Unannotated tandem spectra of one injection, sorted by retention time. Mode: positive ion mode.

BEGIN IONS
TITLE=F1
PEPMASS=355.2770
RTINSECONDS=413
105.071 6
149.070 6
184.073 38
185.115 5
355.281 100
END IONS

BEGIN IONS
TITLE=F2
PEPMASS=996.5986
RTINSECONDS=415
282.184 10
381.250 18
408.215 9
466.267 24
509.310 17
551.318 27
552.320 12
764.435 27
765.440 17
788.465 100
789.467 56
790.468 15
948.548 32
949.559 16
END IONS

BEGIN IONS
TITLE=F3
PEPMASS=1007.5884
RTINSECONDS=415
381.217 10
466.239 9
466.269 18
551.323 41
552.320 12
764.430 23
765.443 15
788.462 16
810.450 100
811.448 47
812.463 12
863.505 11
948.562 33
949.559 16
END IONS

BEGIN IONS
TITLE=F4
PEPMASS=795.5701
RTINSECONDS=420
146.983 28
184.073 100
504.348 7
599.510 10
625.508 10
723.498 13
735.496 7
737.506 8
749.505 13
750.518 8
782.571 19
783.580 8
786.600 8
795.578 8
END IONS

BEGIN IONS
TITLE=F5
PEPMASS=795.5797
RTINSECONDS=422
125.004 6
146.982 23
184.074 100
603.543 6
625.513 9
626.519 5
723.482 8
723.530 5
735.498 5
749.516 14
782.571 20
783.569 10
786.607 12
795.580 6
END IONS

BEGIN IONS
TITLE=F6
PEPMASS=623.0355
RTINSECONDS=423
331.952 21
351.965 11
352.933 9
393.967 26
413.980 15
415.966 13
455.984 25
457.974 8
475.992 29
477.987 47
540.006 100
541.009 19
558.019 37
623.032 97
END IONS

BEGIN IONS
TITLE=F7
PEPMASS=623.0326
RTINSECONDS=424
289.944 9
331.950 16
351.963 11
393.973 21
413.984 18
415.967 18
455.984 22
457.986 9
475.992 28
477.987 38
540.005 100
541.002 14
558.018 35
623.034 96
END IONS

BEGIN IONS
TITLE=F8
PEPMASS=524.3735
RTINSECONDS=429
98.933 3
104.107 22
125.001 5
173.017 3
184.073 100
331.213 5
339.202 5
341.313 15
383.330 3
478.337 3
506.386 3
524.368 6
END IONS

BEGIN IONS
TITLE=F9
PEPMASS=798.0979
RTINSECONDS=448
146.981 17
184.073 100
185.069 7
599.495 6
625.515 6
626.512 4
723.500 6
724.501 4
749.510 11
782.573 16
783.579 7
786.599 9
787.611 5
796.585 10
END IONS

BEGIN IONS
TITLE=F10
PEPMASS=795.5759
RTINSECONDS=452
146.982 34
184.073 100
185.077 5
599.491 6
613.515 4
625.516 8
723.502 6
735.489 5
737.506 6
749.512 8
750.519 6
782.562 14
783.568 8
786.600 6
END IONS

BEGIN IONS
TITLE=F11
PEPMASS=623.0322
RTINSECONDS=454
290.925 10
331.956 12
351.960 10
393.973 26
413.978 10
415.973 13
455.989 31
475.995 23
477.990 39
539.923 10
540.003 96
541.000 13
558.020 34
623.031 100
END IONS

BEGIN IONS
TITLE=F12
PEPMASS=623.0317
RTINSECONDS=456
289.945 8
331.950 16
351.961 8
352.940 8
393.965 36
413.984 12
415.967 10
455.984 27
475.994 23
477.988 51
540.006 92
541.004 16
558.019 31
623.034 100
END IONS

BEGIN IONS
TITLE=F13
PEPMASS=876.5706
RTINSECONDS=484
146.982 100
184.075 19
603.499 16
603.533 19
604.489 12
604.539 15
625.517 67
626.505 17
749.509 68
750.495 35
751.523 10
808.579 99
809.585 64
810.590 27
END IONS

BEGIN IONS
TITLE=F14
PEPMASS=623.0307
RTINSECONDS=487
248.981 9
287.946 10
331.955 15
351.961 9
393.971 22
413.977 10
415.975 19
455.983 26
475.993 20
477.984 45
540.006 100
541.009 13
558.019 24
623.033 90
END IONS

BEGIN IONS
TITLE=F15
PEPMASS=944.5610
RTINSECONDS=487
146.981 68
184.075 8
520.200 7
603.522 21
604.541 8
625.514 41
626.533 20
749.502 44
750.471 15
750.511 16
782.529 12
808.586 100
809.584 63
810.594 19
END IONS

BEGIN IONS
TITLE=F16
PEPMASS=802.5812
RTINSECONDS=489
146.982 23
184.072 100
185.076 14
603.537 4
623.478 5
625.509 9
737.499 6
747.487 5
749.510 8
796.560 8
797.583 7
798.588 5
800.625 5
802.575 4
END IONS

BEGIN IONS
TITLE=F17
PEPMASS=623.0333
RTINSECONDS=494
269.931 9
287.951 10
331.952 16
393.969 27
413.975 15
415.975 18
455.978 20
475.999 26
477.988 24
539.914 10
540.006 96
541.001 11
558.014 27
623.033 100
END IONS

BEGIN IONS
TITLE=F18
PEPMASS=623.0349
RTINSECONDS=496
289.941 10
331.954 9
351.950 11
353.956 10
393.975 27
413.972 14
415.969 11
455.978 16
475.990 33
477.946 18
477.993 46
540.006 100
558.015 44
623.027 88
END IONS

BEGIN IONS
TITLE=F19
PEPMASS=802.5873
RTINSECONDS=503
146.981 37
164.996 7
184.073 100
185.077 13
613.519 8
625.513 11
737.517 11
739.523 8
747.495 9
749.462 6
749.511 14
796.576 19
797.573 10
798.597 10
END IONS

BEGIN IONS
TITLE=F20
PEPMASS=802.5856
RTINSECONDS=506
146.983 37
184.073 100
185.073 6
603.538 6
614.528 6
615.530 5
623.507 6
625.509 12
737.512 10
749.508 9
750.517 7
796.583 24
797.574 11
798.602 11
END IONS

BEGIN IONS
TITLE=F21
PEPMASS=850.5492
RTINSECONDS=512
146.984 100
147.987 11
184.078 45
577.405 10
577.492 11
599.500 46
601.510 14
722.447 10
723.499 59
724.513 19
782.451 11
782.565 71
783.569 28
790.536 14
END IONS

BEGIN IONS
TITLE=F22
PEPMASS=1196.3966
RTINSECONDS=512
146.981 19
184.074 53
625.517 10
737.503 10
749.506 22
750.499 12
770.578 12
782.566 18
783.576 12
796.586 48
797.581 29
808.586 100
809.585 39
810.593 12
END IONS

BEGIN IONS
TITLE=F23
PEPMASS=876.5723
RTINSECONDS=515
146.982 74
164.994 8
184.070 8
603.535 23
604.540 11
625.426 6
625.517 57
626.425 6
626.520 25
749.508 50
750.520 21
808.587 100
809.589 48
810.593 13
END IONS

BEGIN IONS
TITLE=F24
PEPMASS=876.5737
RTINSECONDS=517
146.982 61
164.989 8
465.238 8
603.532 24
604.532 10
625.514 57
626.469 8
626.529 15
627.529 7
749.514 38
750.514 30
808.584 100
809.586 37
810.586 12
END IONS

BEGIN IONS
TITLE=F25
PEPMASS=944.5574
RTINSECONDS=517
146.983 51
184.074 14
603.543 10
625.514 40
626.515 12
749.512 46
750.529 12
751.515 9
808.586 100
809.590 39
810.596 11
940.605 54
941.599 39
942.615 13
END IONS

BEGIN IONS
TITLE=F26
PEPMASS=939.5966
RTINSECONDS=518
146.982 7
184.074 3
625.511 4
749.483 3
749.520 4
750.514 2
770.575 2
796.587 2
797.600 2
808.558 5
808.590 5
937.513 2
937.582 4
939.601 100
END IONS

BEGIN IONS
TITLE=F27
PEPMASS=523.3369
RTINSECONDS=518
184.077 9
190.907 5
270.984 5
446.275 5
523.341 100
END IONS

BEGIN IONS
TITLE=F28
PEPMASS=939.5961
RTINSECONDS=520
146.978 12
164.994 5
184.077 12
625.531 7
711.498 5
749.513 15
770.566 5
783.564 5
796.580 11
798.584 4
808.583 14
809.583 6
937.574 4
939.600 100
END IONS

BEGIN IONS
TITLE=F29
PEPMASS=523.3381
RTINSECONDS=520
98.989 4
119.093 4
184.075 10
243.094 9
252.870 4
523.338 100
END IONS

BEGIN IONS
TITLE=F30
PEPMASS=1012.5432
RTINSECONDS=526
146.960 7
146.983 8
603.503 9
625.513 11
626.543 7
627.538 7
749.508 39
750.522 16
783.577 15
796.557 7
808.435 10
808.583 100
809.581 33
810.583 12
END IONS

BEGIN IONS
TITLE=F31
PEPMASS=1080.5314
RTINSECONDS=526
146.984 10
336.923 17
625.526 9
749.505 12
749.545 15
770.555 9
782.515 8
782.560 14
796.597 17
797.552 10
797.604 9
808.582 100
809.588 25
810.572 12
END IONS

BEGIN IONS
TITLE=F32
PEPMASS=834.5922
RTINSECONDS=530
146.982 100
184.074 91
226.949 17
629.546 26
649.509 15
650.523 10
651.532 64
652.533 29
653.541 11
774.518 8
775.515 33
776.525 9
832.585 8
834.596 39
END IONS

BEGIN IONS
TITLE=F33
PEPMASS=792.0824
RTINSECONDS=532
146.980 21
184.073 100
185.073 23
186.078 14
591.544 5
599.483 3
603.520 6
613.513 15
737.498 17
770.554 4
782.548 4
788.606 14
789.609 5
790.532 23
END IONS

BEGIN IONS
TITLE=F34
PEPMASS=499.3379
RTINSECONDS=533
158.965 51
184.072 6
184.890 5
226.948 12
227.955 5
499.335 100
END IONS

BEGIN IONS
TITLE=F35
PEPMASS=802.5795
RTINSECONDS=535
146.982 27
184.074 100
185.074 9
196.070 5
216.923 7
525.362 7
737.504 13
739.508 7
749.512 11
796.580 29
797.588 13
798.573 18
799.595 8
800.612 11
END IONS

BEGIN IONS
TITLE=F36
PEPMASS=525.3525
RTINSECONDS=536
184.075 3
216.924 2
243.104 2
262.924 1
268.295 1
269.307 2
296.330 1
403.312 2
525.352 100
END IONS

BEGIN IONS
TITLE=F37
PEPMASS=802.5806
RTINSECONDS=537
146.981 58
184.030 8
184.070 100
185.079 17
200.951 8
226.956 15
613.532 8
737.473 10
749.539 8
796.578 22
797.600 9
798.601 21
799.565 8
800.618 11
END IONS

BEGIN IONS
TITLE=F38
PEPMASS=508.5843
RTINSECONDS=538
224.230 3
236.235 31
237.235 3
254.246 4
256.274 3
256.303 3
264.243 5
264.271 13
282.268 5
284.327 4
308.341 5
374.202 3
508.583 100
END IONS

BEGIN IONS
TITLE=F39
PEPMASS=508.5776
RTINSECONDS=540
236.234 15
237.234 6
256.302 4
264.187 3
264.226 3
264.266 9
266.292 3
275.268 2
284.294 2
284.339 3
285.321 2
371.164 2
409.387 2
508.582 100
END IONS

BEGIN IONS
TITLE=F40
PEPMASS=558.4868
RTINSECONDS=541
134.009 6
158.948 7
170.113 5
184.884 8
200.952 7
216.910 17
226.953 11
252.880 6
256.230 5
264.278 5
558.482 100
END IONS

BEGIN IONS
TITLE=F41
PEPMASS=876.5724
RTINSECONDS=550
146.981 100
216.924 15
226.956 13
270.974 17
603.528 14
625.421 12
625.516 44
626.512 32
749.522 47
750.511 35
808.577 99
809.531 15
809.586 67
810.608 18
END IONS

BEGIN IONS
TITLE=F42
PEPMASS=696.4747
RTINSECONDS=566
134.999 2
158.965 3
200.947 5
216.923 7
218.925 4
222.983 2
226.950 11
227.929 3
560.499 100
561.380 5
561.502 48
562.435 3
562.518 14
563.518 3
END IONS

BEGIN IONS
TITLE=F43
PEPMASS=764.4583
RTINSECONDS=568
120.967 6
124.999 5
158.963 26
164.007 6
184.073 100
185.073 6
200.958 6
216.923 10
218.924 4
226.917 5
226.949 45
352.895 5
560.490 13
561.489 4
END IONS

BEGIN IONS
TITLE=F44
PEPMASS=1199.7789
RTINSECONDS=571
265.282 1
270.967 2
522.816 1
556.858 1
602.792 1
731.320 1
732.408 1
738.471 1
796.537 3
808.527 2
808.618 2
1197.678 1
1197.761 4
1199.771 100
END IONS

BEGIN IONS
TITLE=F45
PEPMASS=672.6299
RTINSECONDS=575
134.982 8
135.005 10
149.022 5
158.962 5
175.048 5
200.952 33
216.925 13
218.917 7
226.947 6
437.157 5
513.436 6
669.643 6
670.451 5
672.625 100
END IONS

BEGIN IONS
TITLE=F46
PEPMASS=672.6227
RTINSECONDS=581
135.005 5
158.963 5
199.097 3
200.953 20
216.921 6
226.950 12
270.971 4
336.908 3
669.561 2
672.619 100
END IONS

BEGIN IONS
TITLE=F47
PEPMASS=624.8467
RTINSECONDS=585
158.964 31
200.953 6
216.894 5
216.924 25
218.915 7
226.951 49
420.884 6
477.986 13
539.967 8
540.005 25
558.025 12
621.957 14
622.028 100
623.029 11
END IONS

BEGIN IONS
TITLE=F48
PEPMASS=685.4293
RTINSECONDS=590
216.920 1
226.946 1
685.429 100
END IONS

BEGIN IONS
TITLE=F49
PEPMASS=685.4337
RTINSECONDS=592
685.433 100
END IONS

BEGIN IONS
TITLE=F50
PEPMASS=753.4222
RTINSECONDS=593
158.963 4
184.081 7
216.925 14
218.918 5
226.955 14
284.887 2
551.323 3
685.234 3
685.300 6
685.437 100
686.252 3
686.436 45
687.442 14
688.434 3
END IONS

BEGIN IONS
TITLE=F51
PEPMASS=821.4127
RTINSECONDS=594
156.145 4
158.144 4
158.969 6
216.927 11
226.910 4
226.952 19
270.965 3
270.988 3
420.876 6
685.340 12
685.435 100
686.443 38
687.370 6
687.438 15
END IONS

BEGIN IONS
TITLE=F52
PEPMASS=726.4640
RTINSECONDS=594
588.538 4
685.436 100
686.439 45
687.443 11
END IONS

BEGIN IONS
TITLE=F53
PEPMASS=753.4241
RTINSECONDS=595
158.968 9
184.076 14
185.068 8
216.889 5
216.926 25
218.880 5
218.976 6
226.954 23
495.265 5
607.390 5
685.432 100
686.385 15
686.438 41
687.411 8
END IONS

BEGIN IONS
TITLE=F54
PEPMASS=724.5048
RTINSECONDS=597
216.926 3
226.951 4
588.536 26
589.532 9
590.533 3
685.278 4
685.438 100
686.440 32
687.436 4
END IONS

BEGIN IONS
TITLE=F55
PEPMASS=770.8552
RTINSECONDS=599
135.005 7
146.984 19
158.946 8
158.965 17
164.005 15
184.075 100
200.949 5
216.925 7
226.951 100
294.936 11
362.927 11
430.910 6
565.546 6
711.502 5
END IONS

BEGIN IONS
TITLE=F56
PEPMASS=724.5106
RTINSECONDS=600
158.955 5
200.952 3
216.925 5
218.922 2
226.953 12
244.973 2
260.945 2
588.533 25
589.534 13
590.537 3
591.520 2
685.435 100
686.442 41
687.439 7
END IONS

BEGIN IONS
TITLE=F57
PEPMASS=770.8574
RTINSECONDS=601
146.983 10
158.965 17
184.073 76
185.080 4
226.950 100
244.987 3
294.935 6
362.922 12
431.905 3
565.522 6
587.500 4
588.523 4
605.534 5
628.519 4
END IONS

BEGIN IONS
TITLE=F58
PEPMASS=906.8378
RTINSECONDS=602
135.001 7
146.981 12
158.961 12
200.956 12
216.902 6
216.923 10
226.952 100
270.972 6
294.944 19
362.927 35
430.916 20
431.908 6
498.912 9
770.581 6
END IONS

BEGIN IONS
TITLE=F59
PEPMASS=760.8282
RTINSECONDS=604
158.966 12
184.072 100
185.080 9
200.951 11
216.924 47
218.920 9
226.952 73
227.951 4
270.977 7
284.899 4
294.934 7
352.894 15
362.907 6
420.877 6
END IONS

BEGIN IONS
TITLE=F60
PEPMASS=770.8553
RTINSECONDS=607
123.117 4
135.005 3
146.980 16
158.967 18
164.007 9
184.073 62
226.862 3
226.952 100
227.953 10
241.070 6
267.268 3
294.941 9
362.923 11
430.916 4
END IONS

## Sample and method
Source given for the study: animalia
Mass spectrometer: maXis
Preparation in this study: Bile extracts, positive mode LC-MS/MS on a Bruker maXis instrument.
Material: bile
Method: positive mode LC-MS/MS, maXis
Data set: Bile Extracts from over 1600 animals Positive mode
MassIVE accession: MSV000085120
